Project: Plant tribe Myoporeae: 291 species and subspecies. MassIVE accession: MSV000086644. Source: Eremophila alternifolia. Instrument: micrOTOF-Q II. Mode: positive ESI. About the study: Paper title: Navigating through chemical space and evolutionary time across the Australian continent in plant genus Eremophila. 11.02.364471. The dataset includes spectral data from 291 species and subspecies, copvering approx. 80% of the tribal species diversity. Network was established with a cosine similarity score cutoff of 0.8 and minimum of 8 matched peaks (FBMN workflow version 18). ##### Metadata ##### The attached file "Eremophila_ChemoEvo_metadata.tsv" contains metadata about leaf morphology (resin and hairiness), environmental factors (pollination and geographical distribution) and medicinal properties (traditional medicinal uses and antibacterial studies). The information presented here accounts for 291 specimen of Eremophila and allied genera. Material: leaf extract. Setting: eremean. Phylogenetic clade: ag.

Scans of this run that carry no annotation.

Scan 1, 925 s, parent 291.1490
strong (>30%): 95.0120 109.0633 145.1032 173.0953 213.1240 231.1368 232.1424
medium (5-30%): 59.0485 69.0334 79.0579 95.0469 105.0703 107.0845 119.0837 121.1058 131.0472 133.1042 135.1149 143.0882 146.1050 157.1003 159.0789 159.1136 161.0980 163.1097 171.0782 171.1114 174.1013 175.0749 175.1149 175.1461 185.1348 187.1142 189.0895 189.1242 203.1423

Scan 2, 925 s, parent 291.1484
strong (>30%): 95.0140 109.0639 145.1007 173.0969 231.1371
medium (5-30%): 67.0569 69.0312 91.0592 95.0466 105.0692 107.0845 110.0679 117.0695 119.0873 121.1018 131.0498 133.1012 135.1183 143.0838 145.0628 146.1057 157.1055 159.1166 161.0933 161.1265 163.1107 174.1037 175.1095 175.1421 185.1338 187.0789 187.1103 189.0898 203.1430 213.1287 232.1374

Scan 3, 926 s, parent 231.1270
strong (>30%): 95.0130 109.0647
medium (5-30%): 81.0333 81.0695 91.0548 93.0701 95.0442 96.0163 105.0700 117.0707 119.0864 129.0662 130.0753 131.0481 143.0860 145.1004 159.1168 161.0961 171.0827 173.0949 185.1322 189.0912
weak (<5%): 107.0824 110.0701 121.0996 131.0878 132.0529 133.0625 133.0988 145.0628 146.1046 147.1116 157.1049 159.0812 198.1034 213.1218

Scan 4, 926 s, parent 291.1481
strong (>30%): 95.0126 109.0650 145.1009 173.0951 231.1369
medium (5-30%): 79.0553 81.0355 93.0710 95.0485 96.0158 105.0697 107.0861 117.0673 119.0886 121.0988 130.0754 131.0500 143.0836 147.0818 161.0969 163.1134 171.0798 174.0996 175.1124 185.1297 189.0985 190.0928 203.1410 213.1261 232.1421
weak (<5%): 110.0650 142.0747 146.1122 157.1007 204.1469 230.9925

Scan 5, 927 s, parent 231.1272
strong (>30%): 95.0130 109.0647 145.1023
medium (5-30%): 69.0682 79.0539 81.0333 81.0670 91.0567 93.0700 95.0480 96.0160 105.0710 107.0846 110.0684 117.0696 119.0854 128.0585 129.0702 130.0748 131.0486 133.0986 143.0858 145.0643 147.1116 155.0855 157.0987 161.0970 162.0962 163.1099 173.0954 174.1019 185.1327 189.0923 203.1401 213.1291 231.1311

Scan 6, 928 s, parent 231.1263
strong (>30%): 95.0126 109.0641 145.1017
medium (5-30%): 79.0508 81.0320 81.0673 91.0550 93.0706 95.0468 103.0512 105.0691 107.0836 115.0510 117.0690 119.0858 128.0606 129.0728 130.0799 131.0475 143.0877 147.0798 157.0981 159.1138 161.0974 163.1107 171.0826 173.0974 173.1253 175.1091 185.1342 188.0848 213.1289
weak (<5%): 121.0587 133.1044 145.0668 158.0708

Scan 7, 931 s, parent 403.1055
strong (>30%): 131.0501
medium (5-30%): 103.0517 105.0315 132.0522
weak (<5%): 403.1096

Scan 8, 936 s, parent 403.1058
strong (>30%): 131.0502
medium (5-30%): 103.0532 132.0509
weak (<5%): 77.0421 95.0933 133.0512 270.1437

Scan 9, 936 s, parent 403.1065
strong (>30%): 131.0490
medium (5-30%): 103.0535 132.0537
weak (<5%): 104.0571

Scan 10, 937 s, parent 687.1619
strong (>30%): 131.0487 285.0793
medium (5-30%): 286.0786

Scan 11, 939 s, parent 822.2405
strong (>30%): 131.0489 403.1181
medium (5-30%): 132.0505 404.1160
weak (<5%): 405.1150 420.1478 623.6636

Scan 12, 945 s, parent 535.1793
strong (>30%): 147.0425 517.1921
medium (5-30%): 85.0641 95.0843 99.0811 125.0558 135.1214 137.1386 165.1303 166.1304 183.1361 239.1746 271.0573 272.0528 283.0549 297.1075 301.1439 311.0531 312.0403 325.0686 327.0431 353.0605 353.1018 355.0762 355.2908 389.0982 489.1888 490.1948 491.3091 492.2440 501.1682 501.3099 515.1675 518.1845 518.2347 519.1892

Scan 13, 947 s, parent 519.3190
strong (>30%): 147.0445 165.1281
medium (5-30%): 71.0523 104.1105 119.0471 137.1331 138.1306 148.0471 154.0429 184.0741 203.0654 208.0617 271.0753 311.0678 320.0683 337.0583 339.0825 366.2138 375.1433 399.2667 475.2097 483.1638 501.1894 502.3113 503.2065

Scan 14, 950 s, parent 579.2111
strong (>30%): 165.1274
medium (5-30%): 107.0868 137.1270 147.1146 166.1308 311.0509 371.0616
weak (<5%): 81.0667 105.0656 109.0641 163.1105 189.0509 191.0730 201.1272 209.0098 223.0178 223.0565 249.1540 265.0510 273.0710 281.0821 293.0432 294.0625 295.0453 309.0714 312.0591 312.1037 315.0815 329.0576 351.1254 356.0523 449.1489 473.2018 500.2444 515.1994 519.1954

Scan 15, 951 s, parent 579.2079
strong (>30%): 165.1270
medium (5-30%): 107.0846 147.1198 166.1322 311.0574
weak (<5%): 105.0669 108.0857 109.0970 133.1100 137.1315 149.0555 163.1091 183.1474 191.0747 205.0044 209.0068 223.0231 225.1517 235.0125 247.1301 248.1298 273.0846 295.0692 309.0756 311.2133 315.0816 329.0627 355.0797 356.0891 371.0690 371.1642 373.1480 471.1537 516.3030 537.2036 563.2185

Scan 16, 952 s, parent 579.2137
strong (>30%): 165.1275
medium (5-30%): 137.1336 147.1204 166.1318 311.0528
weak (<5%): 81.0706 85.0623 107.0825 109.0705 151.1171 163.1145 177.0516 189.0513 207.0335 208.9972 219.0220 223.0265 233.1011 251.1978 256.0715 266.1582 293.0447 308.0941 312.0516 312.0992 313.1140 315.0757 329.0610 355.0760 371.0752 399.1570 400.1495 515.2186 519.1880 537.1832 561.1591

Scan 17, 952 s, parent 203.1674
strong (>30%): 91.0537 93.0697 105.0690 109.0998 119.0853 133.1015 147.1166
medium (5-30%): 67.0532 69.0704 79.0517 80.0570 81.0676 83.0884 93.0967 95.0861 103.0541 106.0725 106.1036 107.0863 117.0719 121.1011 129.0626 131.0493 145.1011 148.1156 159.1149 159.1434 161.1287 175.1458

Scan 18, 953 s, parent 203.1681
strong (>30%): 91.0529 105.0697 119.0849 133.1016 147.1158
medium (5-30%): 67.0541 69.0729 77.0377 79.0532 81.0711 93.0684 95.0838 106.0717 107.0867 109.1003 117.0688 120.0911 121.1049 131.0838 134.1044 135.1133 145.1014 148.1212 161.1336
weak (<5%): 92.0592 96.0879 104.0490 110.1108 122.1114 123.1154 129.0710 146.1081 159.1144 160.1253 173.1302 175.1462

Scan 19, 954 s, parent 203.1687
strong (>30%): 81.0684 91.0539 105.0697 119.0856 133.1006 147.1159
medium (5-30%): 67.0532 69.0697 77.0364 79.0534 93.0708 95.0851 106.0731 107.0863 109.0991 120.0880 121.0985 131.0847 134.1037 145.1014 148.1211 159.1152 160.1208 161.1320 173.1356 175.1459
weak (<5%): 92.0570 103.0528 104.0604 117.0714 118.0759 123.1172 132.0894 135.1105 146.1062 174.1404

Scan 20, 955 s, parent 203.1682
strong (>30%): 91.0541 105.0695 119.0860 133.1006 147.1165
medium (5-30%): 67.0546 69.0691 79.0545 81.0690 93.0701 95.0862 106.0737 107.0848 109.1010 117.0685 120.0881 121.1020 131.0852 145.1016 148.1189 161.1307
weak (<5%): 77.0384 82.0713 83.0822 92.0596 103.0545 108.0879 118.0766 123.1162 132.0916 134.1042 135.1166 159.1176 160.1245 173.1360 175.1461

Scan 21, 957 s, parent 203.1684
strong (>30%): 91.0537 105.0693 119.0851 133.1012 147.1169
medium (5-30%): 67.0534 69.0696 79.0535 81.0694 93.0701 95.0846 106.0744 107.0848 109.1016 117.0693 120.0885 121.0998 131.0865 145.0998 148.1223 161.1318
weak (<5%): 77.0392 83.0832 92.0586 94.0723 103.0552 108.0870 110.1036 123.1161 132.0925 134.1041 135.1184 159.1162 160.1249 162.1367 175.1502

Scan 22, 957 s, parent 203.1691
strong (>30%): 91.0544 105.0695 119.0858 133.1007 147.1176
medium (5-30%): 67.0543 69.0694 79.0539 81.0692 93.0698 95.0855 106.0741 107.0836 109.1003 120.0906 121.1000 131.0858 145.1008 148.1229 159.1156 161.1325
weak (<5%): 77.0375 83.0848 92.0563 96.0903 103.0537 117.0684 123.1168 132.0914 134.1061 135.1160 146.1062 160.1254 173.1279 174.1370 175.1461

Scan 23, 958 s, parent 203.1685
strong (>30%): 91.0540 105.0701 119.0853 133.1001 147.1174
medium (5-30%): 67.0538 69.0693 77.0375 79.0542 81.0689 93.0696 95.0852 106.0732 107.0843 109.0998 117.0704 120.0911 121.1013 123.1154 131.0845 134.1050 145.0989 148.1217 161.1310
weak (<5%): 65.0372 68.0585 70.0714 83.0849 108.0943 132.0918 135.1172 159.1183 160.1235 162.1362 173.1297 175.1479

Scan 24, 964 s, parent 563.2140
strong (>30%): 401.1536
medium (5-30%): 81.0690 109.0996 123.0794 137.1326 147.1122 163.1088 165.1253 219.0325 245.0001 261.1537 283.0960 321.0535 383.1401 402.1630 503.2215 504.3006 531.2704 546.2026
weak (<5%): 147.0364 183.1349 253.0713 299.0945 301.0657 319.1357 365.1278 501.1779 502.2227

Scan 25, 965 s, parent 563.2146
strong (>30%): 401.1570
medium (5-30%): 81.0690 137.1332 163.1119 165.1305 183.1399 219.0320 299.0995 383.1489 402.1598
weak (<5%): 107.0869 109.1053 138.1417 147.1218 148.1204 163.0705 189.0564 245.0086 258.0508 293.0798 295.0583 321.0806 375.1609 381.0951 383.2216 403.1541 461.1477 492.6843 503.2129 527.8262 545.1913

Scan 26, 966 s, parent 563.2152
strong (>30%): 401.1576
medium (5-30%): 137.1320 165.1256 383.1564 402.1586
weak (<5%): 81.0710 85.0619 107.0842 109.1047 138.1396 147.1177 163.1074 165.1609 183.1349 245.0173 281.0686 281.1364 299.0886 305.9774 313.1593 321.0732 339.0797 360.1347 365.1463 373.1376 381.1298 383.0882 384.1328 403.1654 419.1426 457.2169 461.1855 485.1841 503.1959 527.2556 545.2022

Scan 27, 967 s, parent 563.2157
strong (>30%): 137.1304 401.1580
medium (5-30%): 81.0700 147.1154 165.1292 299.0877 383.1483 402.1606 503.2045
weak (<5%): 85.0662 107.0845 109.0993 138.1349 147.0394 155.1537 163.1107 189.0519 219.0439 220.0362 273.1546 293.0877 321.0753 347.0592 365.0691 373.1410 373.1782 374.1585 384.1547 401.3227 403.1527 419.1491 457.2318 461.1235 461.1603 485.2006 545.2076

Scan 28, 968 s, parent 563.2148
strong (>30%): 401.1584 402.1618
medium (5-30%): 137.1327 165.1260 219.0297 299.0902 383.1455 403.1690
weak (<5%): 81.0704 85.0635 95.0882 107.0853 109.0986 109.1285 123.1267 138.1369 147.1253 163.1069 183.1355 237.1657 245.0160 319.0579 321.0875 347.0668 365.0804 365.1303 373.1463 381.1054 384.1451 443.1817 457.1937 461.1466 475.2257 503.1955 504.2082 545.2123

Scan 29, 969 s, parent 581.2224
strong (>30%): 137.1334 165.1276
medium (5-30%): 105.0251 107.0825 133.1044 147.1097 147.1416 163.1160 165.1934 166.1296 167.1313 183.1384 207.0536 221.0476 247.1287 255.1300 273.1546 291.1446 293.1180 295.0544 311.0507 321.0964 337.0854 351.0653 355.0793 381.1062 401.1623 402.1516 545.2048 563.2285 579.2332

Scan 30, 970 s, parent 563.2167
strong (>30%): 401.1588
medium (5-30%): 81.0683 137.1320 165.1285 183.1377 383.1485 402.1586
weak (<5%): 85.0654 107.0850 109.1027 138.1381 147.1154 148.1214 163.0734 189.0515 219.1467 245.0063 299.0944 319.0486 321.0646 322.1206 347.0957 355.0846 365.1419 373.1507 381.0926 384.1479 397.2650 403.1690 422.7102 457.2108 461.2226 489.2381 503.1918 504.1965 547.2457

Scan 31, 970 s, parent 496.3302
strong (>30%): 104.1083 184.0743
medium (5-30%): 85.0622 137.1335 165.1246 174.1096 185.0719 415.2426 445.3209 478.3417
weak (<5%): 151.1466 259.1042

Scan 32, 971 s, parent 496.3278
strong (>30%): 104.1086 184.0725 496.3350
medium (5-30%): 86.0956 137.1362 177.0913 185.0759 258.1106 313.2934 478.3146
weak (<5%): 165.1304 233.1178

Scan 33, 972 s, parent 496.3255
strong (>30%): 104.1060 184.0738
medium (5-30%): 86.0963 105.1050 137.1281 163.1086 185.0779 273.1058 478.3369
weak (<5%): 147.1170 165.1206 299.1227 313.2812 397.2399

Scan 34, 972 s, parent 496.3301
strong (>30%): 104.1062 184.0717
medium (5-30%): 85.0644 86.0957 137.1327 165.1333 184.1237 185.0750 253.1094
weak (<5%): 183.1481 229.1183 289.1904 317.1844 343.9511 397.1275 478.3273

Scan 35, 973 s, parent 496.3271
strong (>30%): 104.1084 184.0735
medium (5-30%): 105.1064 107.0841 124.9999 137.1309 165.1284 185.0778 189.0928 258.1608 313.1504 379.2282
weak (<5%): 479.3348

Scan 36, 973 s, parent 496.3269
strong (>30%): 104.1073 184.0723
medium (5-30%): 86.1051 137.1309 165.1306 166.1259 478.3460
weak (<5%): 85.0670 258.1158 275.1345 313.2601

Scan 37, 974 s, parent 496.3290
strong (>30%): 104.1063 184.0746
medium (5-30%): 86.0956 124.9980 137.1472 163.1049 165.1337 233.1092 258.1089 376.2012 478.3260
weak (<5%): 85.0710 105.1092 147.1162 149.0317 183.1362

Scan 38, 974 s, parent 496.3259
strong (>30%): 104.1095 184.0718
medium (5-30%): 86.0975 105.1100 137.1283 165.1264 185.0704 478.3334 496.3307
weak (<5%): 81.0661 233.1160 313.2826 480.3167

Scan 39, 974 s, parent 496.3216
strong (>30%): 104.1067 184.0728
medium (5-30%): 86.0961 137.1340 147.0542 163.1091 165.1248 185.0746 236.1750 313.2654 478.3323
weak (<5%): 339.2355 415.3226

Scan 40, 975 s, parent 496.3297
strong (>30%): 104.1071 184.0724 496.3355
medium (5-30%): 86.0947 105.1116 137.1336 163.1109 165.1260 181.0363 185.0805 247.1357 313.2726
weak (<5%): 111.1488 147.1156 231.0968 243.0750 431.2476
